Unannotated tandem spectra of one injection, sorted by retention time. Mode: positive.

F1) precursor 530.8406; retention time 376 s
mz,intensity
118.1261,45
129.1047,15
143.1200,5
184.1714,47
185.1750,5
212.1653,87
213.1674,14
231.2078,8
242.1511,4
269.1858,100
270.1896,14
299.1700,10
310.2086,7
340.2596,21
368.2542,31
369.2539,9
453.3044,8
469.2700,6

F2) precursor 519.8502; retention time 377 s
mz,intensity
104.1152,8
118.1268,7
184.0753,100
184.1722,6
200.1060,6
212.1651,31
214.1195,9
269.1849,40
270.1864,8
271.1400,7
271.1774,9
299.1720,8
328.1956,6
340.2637,6
356.1912,16
368.2530,11
441.2816,9
453.3051,6

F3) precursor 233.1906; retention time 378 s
mz,intensity
107.0541,100
108.0565,7
121.0689,11
135.0840,36
136.0868,4
149.0979,3
163.1146,10

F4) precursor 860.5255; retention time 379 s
mz,intensity
256.1287,24
296.1970,18
355.1969,50
381.2476,33
440.2494,100
441.2527,23
442.2638,22
509.3084,17
568.3079,16
612.4084,90
613.4096,30
666.4193,10
667.3784,67
668.3807,22
669.3890,9
738.4149,19
823.4698,20
824.4688,9

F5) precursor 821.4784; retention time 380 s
mz,intensity
114.0949,3
142.0883,11
169.0978,6
257.1111,12
268.1657,21
270.1457,3
271.1291,100
272.1320,14
328.1870,3
353.2186,12
356.2166,17
370.1941,8
384.2107,76
385.2138,20
455.2516,3
469.2639,49
470.2669,13

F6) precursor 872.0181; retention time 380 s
mz,intensity
214.1541,8
232.1669,10
256.1274,25
296.1980,37
355.1979,58
381.2499,22
440.2507,100
441.2541,21
531.2924,11
568.3036,9
612.4103,12
634.3896,76
635.3937,23
648.4072,22
667.3774,46
668.3763,18
738.4205,18
823.4654,21

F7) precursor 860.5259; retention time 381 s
mz,intensity
256.1296,18
296.1964,22
355.1973,43
381.2483,37
440.2505,80
441.2516,19
442.2610,14
509.3099,18
568.3084,14
612.4063,19
626.4240,100
627.4283,34
653.3625,48
654.3634,17
667.3792,16
724.4025,19
809.4554,26
810.4608,14

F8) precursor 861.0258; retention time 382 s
mz,intensity
256.1295,32
296.1969,38
355.1969,73
381.2475,46
440.2493,89
441.2522,26
442.2644,23
454.2657,27
509.3063,27
612.4078,34
626.4244,100
627.4268,42
653.3629,64
654.3665,21
667.3816,17
724.4001,24
809.4543,30
810.4558,15

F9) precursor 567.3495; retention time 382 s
mz,intensity
101.0755,16
114.0949,6
142.0895,19
214.1554,9
242.1508,11
270.1444,100
271.1475,13
323.2099,4
341.2168,3
383.2272,18
384.2280,4
482.2990,4
565.6407,3

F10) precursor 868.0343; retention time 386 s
mz,intensity
256.1294,23
296.1970,22
355.1964,64
381.2476,36
440.2495,97
441.2523,24
442.2638,23
454.2643,16
509.3063,20
568.3091,19
626.4236,100
627.4271,39
667.3775,79
668.3815,28
669.3904,13
738.4175,25
823.4705,25
824.4731,14

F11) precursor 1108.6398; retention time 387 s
mz,intensity
256.1281,11
313.1890,6
355.1974,39
356.2016,7
384.2229,6
440.2498,100
441.2513,20
454.2603,8
568.3119,24
667.3768,80
668.3773,32
669.3853,8
738.4172,38
739.4191,15
823.4706,34
824.4711,20
910.5043,9
1108.6465,7

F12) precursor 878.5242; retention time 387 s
mz,intensity
256.1309,18
296.1962,30
355.1975,59
356.2038,12
381.2474,15
440.2492,87
441.2539,27
454.2628,29
568.3074,18
626.4245,16
634.3885,25
648.4031,100
649.4078,41
667.3755,59
668.3793,16
681.3912,14
738.4112,22
823.4681,26

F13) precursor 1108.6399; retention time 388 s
mz,intensity
256.1308,10
355.1967,23
356.1968,9
440.2493,100
441.2590,21
454.2603,11
568.3085,15
569.3107,6
667.3777,85
668.3851,29
669.4009,8
738.4145,37
739.4163,10
740.4225,6
823.4690,36
824.4712,19
910.5084,6
1108.6296,9

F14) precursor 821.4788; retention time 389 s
mz,intensity
102.0593,3
142.0900,11
243.1342,3
268.1666,19
271.1288,100
272.1321,14
328.1860,3
353.2184,13
354.2195,4
356.2171,9
384.2127,71
385.2151,13
469.2648,47
470.2679,12

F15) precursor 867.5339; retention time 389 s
mz,intensity
256.1309,38
296.1947,30
355.1979,79
356.1995,15
381.2505,46
440.2487,51
442.2599,30
454.2650,78
455.2650,12
509.3065,29
582.3226,11
612.4074,19
626.4222,100
627.4250,42
667.3799,50
668.3831,22
738.4101,21
823.4708,31

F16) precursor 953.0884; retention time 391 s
mz,intensity
282.1798,4
355.1970,11
374.2389,4
395.2641,4
440.2486,20
441.2537,5
523.3262,4
651.3801,4
653.3635,18
654.3643,5
738.4161,26
739.4198,11
768.4990,100
769.5028,42
770.5049,11
851.5009,10
852.5032,4
938.5341,4

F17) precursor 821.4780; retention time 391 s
mz,intensity
142.0892,17
257.1129,18
268.1657,26
271.1311,100
272.1331,17
341.3026,5
353.2173,24
356.2156,23
370.1974,12
371.1934,7
384.2111,88
385.2226,15
455.2467,5
461.2641,21
469.2653,36
470.2687,7
504.3036,25
526.2933,11

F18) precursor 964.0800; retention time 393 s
mz,intensity
270.1437,7
355.1951,23
374.2410,4
440.2499,39
441.2535,8
546.3522,5
568.3104,10
653.3618,26
654.3707,7
738.4175,39
739.4163,16
740.4279,6
768.4984,20
769.4988,12
790.4805,100
791.4852,51
792.4819,14
851.5014,15

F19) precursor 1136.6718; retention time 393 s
mz,intensity
270.1409,8
355.1972,61
356.1999,10
440.2490,100
441.2527,22
546.3561,8
568.3152,14
569.3135,4
653.3619,71
654.3661,27
738.4124,81
739.4201,44
740.4294,9
851.5024,20
852.5139,11
853.4904,5
938.5385,9
1136.6725,7

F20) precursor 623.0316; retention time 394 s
mz,intensity
211.1445,5
289.9438,6
296.1961,4
331.9528,13
351.9585,8
353.9562,4
393.9703,21
395.9653,5
413.9779,11
415.9709,14
455.9873,18
457.9806,6
475.9941,21
477.9896,33
540.0062,89
541.0109,11
558.0166,31
623.0334,100

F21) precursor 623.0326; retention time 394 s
mz,intensity
211.1449,6
289.9429,7
296.1976,10
331.9532,10
351.9591,9
353.9559,5
393.9684,21
413.9771,13
415.9711,15
455.9865,19
457.9815,7
475.9916,21
477.9881,34
478.9858,6
540.0049,99
541.0099,13
558.0165,31
623.0311,100

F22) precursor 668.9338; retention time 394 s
mz,intensity
212.1656,42
242.1507,9
269.1855,83
270.1895,15
299.1710,25
340.2586,33
356.1913,16
368.2541,100
369.2564,16
384.2239,13
441.2803,12
453.3058,57
454.3102,17
469.2764,21
512.2819,17
586.3862,11
597.3349,14
666.4189,11

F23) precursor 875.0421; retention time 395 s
mz,intensity
256.1290,26
296.1956,14
355.1966,56
356.2007,13
381.2491,23
442.2644,13
454.2651,100
455.2670,27
509.3073,12
582.3275,9
626.4241,67
627.4299,23
666.4207,8
669.3939,8
681.3938,42
682.3994,19
752.4318,10
837.4816,12

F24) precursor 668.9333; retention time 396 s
mz,intensity
129.1063,15
212.1655,32
269.1867,57
270.1859,17
271.1384,12
299.1730,32
340.2557,24
356.1925,21
368.2537,100
369.2545,16
384.2262,13
453.3062,44
454.3075,19
469.2777,22
512.2834,21
567.3472,12
597.3395,23
622.0347,12

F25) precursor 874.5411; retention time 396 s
mz,intensity
256.1312,39
296.1950,12
327.2063,13
355.1973,64
356.2021,15
381.2476,28
442.2687,22
454.2644,100
455.2693,22
509.2996,19
582.3213,24
626.4218,71
627.4272,27
666.4198,10
681.3919,51
682.3863,19
752.4319,9
837.4826,14

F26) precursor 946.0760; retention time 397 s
mz,intensity
282.1805,10
341.1819,6
355.1974,18
374.2396,7
440.2502,25
441.2526,8
523.3226,8
653.3644,23
654.3631,8
738.4189,26
739.4192,11
752.4335,9
768.4996,100
769.4992,60
770.4985,19
837.4840,9
851.4979,10
922.5428,8

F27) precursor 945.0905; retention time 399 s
mz,intensity
282.1791,8
355.1990,16
374.2373,5
395.2675,8
440.2487,26
441.2516,6
523.3187,7
651.3826,5
653.3654,23
654.3633,7
738.4173,32
739.4214,13
768.4991,100
769.4997,60
770.4969,11
851.5030,7
922.5416,10
923.5387,7

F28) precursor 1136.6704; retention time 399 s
mz,intensity
270.1449,9
355.1966,37
356.2001,9
440.2493,85
441.2527,20
568.3076,15
653.3616,68
654.3647,25
655.3669,5
738.4150,100
739.4193,41
740.4227,9
851.5009,30
852.5041,14
938.5352,9
939.5386,5
1033.6068,8
1136.6738,14

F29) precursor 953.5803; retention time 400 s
mz,intensity
270.1454,6
282.1804,8
355.1959,21
395.2625,7
440.2494,33
441.2528,9
490.3255,8
524.3082,8
652.3668,6
653.3619,27
654.3643,11
738.4149,33
739.4213,14
769.4830,100
770.4863,44
771.4885,11
851.5005,12
852.5080,5

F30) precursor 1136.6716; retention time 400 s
mz,intensity
270.1454,10
355.1969,43
356.2005,8
440.2478,100
441.2508,26
568.3093,15
569.3057,5
653.3629,65
654.3656,22
655.3691,5
738.4135,84
739.4187,30
740.4225,10
851.5008,25
852.4977,9
938.5377,7
1033.6093,5
1136.6698,9

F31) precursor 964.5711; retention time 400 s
mz,intensity
270.1444,9
282.1800,7
355.1968,37
356.2020,8
440.2499,54
441.2478,12
568.3123,10
653.3629,44
654.3672,14
738.4145,46
739.4164,25
769.4808,45
770.4846,19
791.4658,100
792.4687,47
793.4762,10
851.5036,15
852.5040,7

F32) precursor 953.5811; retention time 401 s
mz,intensity
270.1487,10
282.1818,12
355.1963,25
395.2643,10
440.2491,46
441.2557,9
488.3102,8
490.3281,8
523.3217,7
568.3020,7
653.3627,27
654.3658,11
738.4119,37
739.4225,16
769.4824,100
770.4872,45
771.4880,15
851.5014,12

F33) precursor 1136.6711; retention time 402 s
mz,intensity
270.1459,16
340.3837,8
355.1977,48
356.2066,13
440.2493,92
441.2522,18
468.2724,8
568.3035,14
653.3636,83
654.3687,18
655.3611,11
738.4166,100
739.4120,30
851.5024,46
852.4896,8
1033.6107,11
1034.6080,11
1136.6672,14

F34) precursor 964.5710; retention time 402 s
mz,intensity
270.1469,7
355.1982,35
356.2054,6
440.2501,36
441.2544,12
568.3057,7
653.3658,33
654.3716,8
738.4169,37
739.4190,16
769.4781,33
770.4955,13
771.4897,7
791.4675,100
792.4736,51
793.4836,9
851.4960,18
852.5122,7

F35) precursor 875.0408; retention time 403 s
mz,intensity
270.1421,38
296.1936,20
369.2122,58
370.2224,11
381.2429,33
442.2636,22
454.2664,100
455.2657,22
468.2776,24
509.3027,15
582.3184,15
612.3992,16
626.4226,68
627.4260,32
681.3901,48
682.3953,12
752.4334,20
837.4811,21

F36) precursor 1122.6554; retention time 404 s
mz,intensity
341.1812,69
342.1773,11
355.2103,16
440.2475,16
445.0684,12
454.2633,78
455.2729,28
468.2800,11
582.3187,21
667.3784,66
668.3770,25
752.4280,100
753.4371,48
754.4318,11
837.4929,69
838.4909,56
839.4948,13
925.5317,17

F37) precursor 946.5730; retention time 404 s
mz,intensity
256.1293,18
282.1814,23
341.1817,24
355.1966,14
395.2688,12
440.2491,37
454.2657,14
524.3038,17
653.3566,19
667.3753,16
738.4171,15
739.4072,11
752.4346,21
769.4814,100
770.4879,59
771.4876,16
837.4801,28
838.4866,14

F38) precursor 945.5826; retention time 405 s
mz,intensity
282.1811,16
355.1963,29
395.2659,10
440.2484,37
441.2551,6
524.3045,9
568.3093,6
652.3710,7
653.3619,27
654.3641,10
738.4113,29
739.4129,9
751.4636,5
769.4857,100
770.4865,44
771.4818,9
851.4987,14
922.5529,7

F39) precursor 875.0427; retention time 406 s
mz,intensity
204.0924,18
270.1477,29
296.1914,37
369.2175,62
381.2535,52
440.2461,20
454.2626,18
468.2839,100
469.2894,19
509.3089,44
612.4207,18
626.4250,87
627.4321,37
666.4319,17
667.3935,16
681.3907,28
752.4608,22
837.4925,29

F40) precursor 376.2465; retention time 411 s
mz,intensity
136.1173,21
137.0968,6
137.1400,3
143.0893,6
155.1092,5
159.9397,3
164.1123,7
171.1207,2
178.0484,3
182.1210,8
200.1337,3
204.1007,19
264.1246,31
265.1299,4
316.2250,12
317.2263,6
359.7794,3
376.2460,100

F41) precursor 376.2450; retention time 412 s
mz,intensity
106.9759,3
121.1057,4
136.0654,3
136.1142,4
155.1089,6
156.1135,3
164.1126,5
182.1174,8
200.1322,4
204.0995,11
223.1375,3
264.1203,31
265.1211,7
313.2621,3
316.2248,17
317.2263,6
374.2991,3
376.2432,100

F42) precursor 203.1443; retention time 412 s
mz,intensity
105.0736,15
107.0541,100
108.0541,11
115.0552,3
120.0590,10
121.0681,13
132.0633,6
133.0679,11
135.0842,33
136.0856,5
147.0850,4
149.9879,4
203.1429,10

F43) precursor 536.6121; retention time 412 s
mz,intensity
104.1118,2
107.0851,1
137.0468,1
159.0508,1
184.0747,9
209.0784,2
283.2615,6
284.3281,7
285.3282,1
297.1253,1
340.3192,13
391.3225,1
396.3606,2
465.3427,1
514.4675,1
534.4100,1
534.5930,1
536.6116,100

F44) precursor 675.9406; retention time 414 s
mz,intensity
184.0753,100
185.0787,6
212.1658,13
283.2003,30
284.2033,6
299.1729,5
338.1227,6
354.2712,6
355.2312,4
356.1970,6
382.2692,26
383.2821,6
384.2246,6
441.2612,4
467.3191,10
469.2776,6
484.2938,4
613.3362,4

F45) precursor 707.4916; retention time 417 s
mz,intensity
101.0746,1
125.1016,1
184.0713,4
185.0779,2
190.8559,1
206.1972,1
208.1586,1
230.0984,1
242.9346,1
265.1094,1
283.8993,1
284.3352,2
302.2307,1
377.2679,2
392.3159,1
503.2060,1
705.4913,2
707.4908,100

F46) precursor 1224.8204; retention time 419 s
mz,intensity
299.1686,14
340.2629,16
368.2532,47
453.3081,96
454.3121,23
510.3275,15
511.3345,13
567.3472,52
568.3531,19
666.4181,87
667.4257,20
751.4709,100
752.4681,41
808.4912,54
809.4957,19
921.5765,64
922.5781,29
1020.6848,15

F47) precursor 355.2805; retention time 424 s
mz,intensity
95.0908,4
97.0729,3
100.1182,3
111.0685,3
133.0985,3
161.0970,3
161.1386,3
183.1069,3
209.1140,2
273.9702,3
296.3304,6
297.3368,3
336.3671,5
337.2131,3
337.3679,3
338.3779,20
339.3826,4
355.2841,100

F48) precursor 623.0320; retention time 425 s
mz,intensity
269.9379,6
289.9440,7
331.9533,12
351.9612,8
353.9550,5
373.9641,5
393.9706,24
395.9663,5
413.9763,13
415.9723,14
455.9882,20
457.9845,7
475.9950,25
477.9901,37
540.0070,100
541.0117,10
558.0171,35
623.0326,87

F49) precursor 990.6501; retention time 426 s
mz,intensity
168.0697,9
184.0725,5
204.0946,9
214.1111,4
227.1813,4
234.2163,6
273.0649,5
401.2865,4
433.1816,4
455.2414,4
488.1943,4
519.2621,5
520.2672,4
572.9244,4
744.4988,9
745.5074,5
943.5580,4
990.6467,100

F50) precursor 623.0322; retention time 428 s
mz,intensity
287.9465,5
289.9436,7
290.9258,5
329.9576,5
331.9536,14
351.9606,9
353.9556,5
393.9693,24
413.9763,14
415.9727,13
455.9846,17
457.9822,8
475.9935,26
477.9891,38
540.0057,100
541.0087,11
558.0155,35
623.0324,94

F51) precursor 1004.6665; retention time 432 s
mz,intensity
228.1727,2
261.9369,1
275.2070,1
327.0963,2
332.1644,2
355.2034,2
466.2540,1
489.1521,2
498.3286,1
512.3052,2
522.5910,2
583.5886,2
701.4314,1
758.5257,8
759.5100,4
944.6617,2
945.6673,3
1004.6672,100

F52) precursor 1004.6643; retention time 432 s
mz,intensity
369.2576,1
467.3170,1
538.3398,1
758.5203,6
759.5106,3
944.6430,1
945.6654,1
1004.6653,100

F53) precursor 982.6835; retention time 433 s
mz,intensity
213.1975,7
255.1711,18
270.2181,16
340.2581,27
341.2617,6
346.2574,14
368.2530,100
369.2563,24
439.3257,6
459.3417,7
467.3221,85
468.3248,26
516.3635,9
524.3430,78
525.3456,24
637.4292,19
638.4307,8
736.5331,5

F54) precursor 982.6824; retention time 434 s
mz,intensity
213.1978,8
255.1706,20
270.2187,13
340.2594,34
341.2608,6
346.2596,14
368.2533,100
369.2558,21
439.3256,5
459.3365,5
467.3211,88
468.3264,25
516.3638,7
524.3428,60
525.3491,18
637.4279,16
638.4292,6
736.5324,7

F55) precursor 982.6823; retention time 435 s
mz,intensity
206.1943,8
213.1543,8
213.1994,13
234.2223,18
255.1705,23
270.2161,19
328.2452,8
340.2581,32
346.2512,13
368.2547,100
369.2560,25
439.3216,8
467.3243,73
468.3319,23
469.3267,8
524.3427,65
525.3436,22
637.4294,21

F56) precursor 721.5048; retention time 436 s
mz,intensity
134.0332,4
164.9388,6
181.0828,4
184.0776,85
185.0811,20
186.0827,5
206.1908,13
219.1788,6
249.1868,4
337.2725,30
379.1511,5
388.2661,4
555.4630,6
577.5343,7
578.5338,4
631.3902,4
696.9580,4
721.5085,100

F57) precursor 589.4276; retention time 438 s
mz,intensity
134.0927,1
145.0556,1
239.1514,1
249.0702,1
262.2277,1
284.3324,1
288.2058,1
334.2108,1
336.2128,1
369.2024,1
393.2135,1
411.3583,3
412.3730,1
417.2242,1
418.2694,1
478.0109,1
558.0118,1
589.4289,100

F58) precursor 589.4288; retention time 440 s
mz,intensity
136.0890,5
177.1307,5
179.1287,5
184.0748,7
219.1767,5
231.0872,5
236.1383,6
250.0922,5
266.1428,5
282.3102,5
284.3337,6
294.1655,5
334.2158,10
340.3903,6
411.3600,50
412.3543,11
476.2485,6
589.4266,100

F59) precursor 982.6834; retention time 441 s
mz,intensity
213.1984,10
255.1710,22
270.2178,20
340.2598,31
341.2605,8
346.2574,13
368.2535,100
369.2570,25
439.3289,5
459.3414,7
467.3226,97
468.3259,20
516.3661,11
524.3441,68
525.3459,18
637.4302,12
638.4314,6
736.5353,7

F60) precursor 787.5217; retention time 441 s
mz,intensity
109.1055,18
110.1123,3
123.1246,4
127.1150,26
133.1055,15
151.1118,16
152.1194,4
169.1238,14
184.0759,100
185.0805,4
187.1361,9

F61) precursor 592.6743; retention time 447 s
mz,intensity
101.0156,1
109.0368,1
159.1163,1
181.0790,1
201.1232,1
205.0886,1
223.0966,1
225.1115,1
234.9463,1
251.1616,1
284.3361,2
285.3391,1
307.1974,1
340.3920,2
590.4160,1
590.5599,1
590.6594,2
592.6727,100

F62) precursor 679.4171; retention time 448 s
mz,intensity
184.0748,73
185.0786,6
679.4193,100

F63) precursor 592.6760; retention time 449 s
mz,intensity
108.0568,1
169.0984,1
176.0922,1
184.0727,1
203.1593,1
223.0984,1
273.0074,1
284.3202,1
319.1916,1
332.1912,1
340.2148,1
340.3930,1
361.2831,1
400.2519,1
534.3297,1
535.3301,1
590.6464,2
592.6749,100

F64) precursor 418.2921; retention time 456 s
mz,intensity
105.0349,5
120.0867,7
124.0871,5
136.1080,6
145.1072,6
147.1207,6
150.0842,6
212.2397,6
306.1697,36
307.1691,7
353.2541,6
358.1489,7
363.2287,6
370.0774,5
416.4247,5
418.2941,100

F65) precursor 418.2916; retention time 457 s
mz,intensity
114.9713,7
123.1223,7
124.9969,7
137.0935,6
162.9466,6
164.1213,7
207.1024,6
207.1234,6
223.1561,7
236.1457,6
259.8760,8
283.1293,6
291.1309,6
304.1521,7
306.1588,19
418.2951,100

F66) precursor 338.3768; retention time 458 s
mz,intensity
96.0872,3
97.1066,3
109.1044,3
137.1409,3
145.1062,3
152.1117,2
152.1493,2
173.1425,3
184.0761,5
190.0909,4
210.1113,2
224.1331,3
294.2030,3
296.1633,2
309.9970,3
336.2446,7
336.3568,3
338.3760,100

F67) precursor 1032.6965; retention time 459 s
mz,intensity
204.0861,1
340.2574,1
355.1947,1
399.2180,1
481.1364,1
524.3291,1
525.3438,1
540.4820,1
567.3653,1
723.5507,1
739.4256,1
758.5133,6
759.5219,4
760.5082,1
944.6354,2
945.6395,2
1014.6682,1
1032.6979,100

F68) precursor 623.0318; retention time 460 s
mz,intensity
269.9382,6
287.9475,6
289.9416,10
331.9526,13
351.9598,10
373.9640,5
393.9695,23
413.9759,19
415.9696,15
455.9878,23
457.9825,8
475.9934,25
477.9876,42
478.9857,5
540.0053,100
541.0095,11
558.0159,35
623.0314,86

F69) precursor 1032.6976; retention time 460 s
mz,intensity
131.1064,4
140.0690,5
204.0796,4
219.1785,6
221.2034,4
341.1594,4
368.2503,7
413.2425,5
440.2431,7
449.2950,4
573.1871,5
590.5347,4
689.4979,4
718.4675,5
738.4367,4
758.5081,10
758.5488,5
1032.6990,100

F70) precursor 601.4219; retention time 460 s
mz,intensity
115.0819,22
117.0941,52
175.1359,79
233.1756,21
239.0881,24
269.1502,24
313.1988,31
331.2099,57
389.2503,52
429.2832,24
446.4302,36
447.2929,74
505.3376,70
506.3329,25
521.4026,65
543.3717,100
563.3795,56
599.5464,27

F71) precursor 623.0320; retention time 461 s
mz,intensity
289.9427,7
290.9265,5
329.9578,5
331.9514,11
351.9600,8
373.9615,5
393.9698,20
395.9653,5
413.9749,14
415.9713,13
455.9861,17
457.9830,6
475.9926,21
477.9878,39
540.0051,100
541.0065,13
558.0157,33
623.0312,96

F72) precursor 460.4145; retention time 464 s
mz,intensity
103.0612,9
117.0758,8
123.0494,8
131.0514,12
137.0638,9
145.0678,16
149.0633,100
150.0681,14
151.0782,86
152.0788,6
159.0840,31
161.1013,7
163.0776,75
164.0817,11
177.0907,33
443.3860,31
444.3819,8
460.4117,52

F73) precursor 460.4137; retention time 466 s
mz,intensity
103.0553,6
131.0548,14
131.0894,4
137.0635,15
145.0700,12
149.0623,100
150.0665,12
151.0781,64
159.0844,16
163.0778,66
164.0820,10
173.1016,5
177.0929,30
191.1067,4
205.1223,4
443.3862,12
444.3938,5
460.4133,39

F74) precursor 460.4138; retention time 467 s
mz,intensity
123.0484,4
131.0531,15
137.0617,10
145.0673,13
149.0632,100
150.0671,9
151.0784,63
152.0772,5
159.0835,10
160.0879,4
163.0776,66
164.0816,4
173.0984,4
177.0942,27
191.1089,4
443.3862,16
444.3850,7
460.4141,40

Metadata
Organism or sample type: Trachymyrmex septentrionalis
Instrument: impact
Sample: extract: dichloromethane-methanol 2:1; material: ant; treatment: Trichoderma sp. JKS1879
Project: Trachymyrmex septentrionalis fungus garden colonized with Trichoderma sp JKS1879 JKS1921 and JKS1884
